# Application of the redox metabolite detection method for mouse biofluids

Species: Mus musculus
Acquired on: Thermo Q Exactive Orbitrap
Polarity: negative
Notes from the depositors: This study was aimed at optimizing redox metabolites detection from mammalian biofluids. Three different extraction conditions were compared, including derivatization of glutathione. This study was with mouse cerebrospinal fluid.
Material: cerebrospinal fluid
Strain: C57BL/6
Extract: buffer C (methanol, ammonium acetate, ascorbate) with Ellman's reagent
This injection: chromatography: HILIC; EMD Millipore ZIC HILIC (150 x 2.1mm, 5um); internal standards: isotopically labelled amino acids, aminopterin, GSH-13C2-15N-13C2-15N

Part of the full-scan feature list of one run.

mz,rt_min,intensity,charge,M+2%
135.945,6.68,6.6e4,-,-
383.968,6.68,6.3e4,-,-
346.042,6.68,6.1e4,-,-
155.108,6.68,6.0e4,-,-
256.047,6.68,5.9e4,-,-
367.358,6.68,5.9e4,-,-
220.147,6.68,5.8e4,-,-
231.013,6.71,1.4e5,-,-
129.056,6.71,8.3e4,-,-
143.072,6.71,8.1e4,-,-
213.002,6.71,7.5e4,-,-
133.087,6.71,6.0e4,-,-
135.971,6.76,1.0e6,-,-
99.009,6.76,6.0e5,-,-
278.014,6.76,2.7e5,-,-
243.063,6.76,1.5e5,1,-
229.987,6.78,9.6e5,-,-
85.030,6.78,5.9e5,1,-
394.992,6.78,4.0e5,-,-
273.977,6.78,2.1e5,-,-
330.047,6.78,2.1e5,-,-
166.055,6.78,1.7e5,-,-
171.103,6.78,1.3e5,-,-
277.996,6.78,1.1e5,-,-
395.008,6.78,1.1e5,-,-
422.997,6.78,7.0e4,-,-
227.005,6.78,6.5e4,-,-
98.025,6.78,6.5e4,-,-
322.004,6.81,4.9e5,1,5
275.998,6.81,4.5e5,-,-
319.988,6.81,2.5e5,1,-
213.982,6.81,1.2e5,-,-
335.017,6.81,9.5e4,-,-
514.031,6.81,9.4e4,-,-
525.048,6.81,7.3e4,1,-
88.988,6.81,6.4e4,-,-
103.004,6.81,6.2e4,-,-
185.155,6.81,5.9e4,-,-
91.022,6.83,9.6e5,-,-
143.108,6.83,6.9e5,-,-
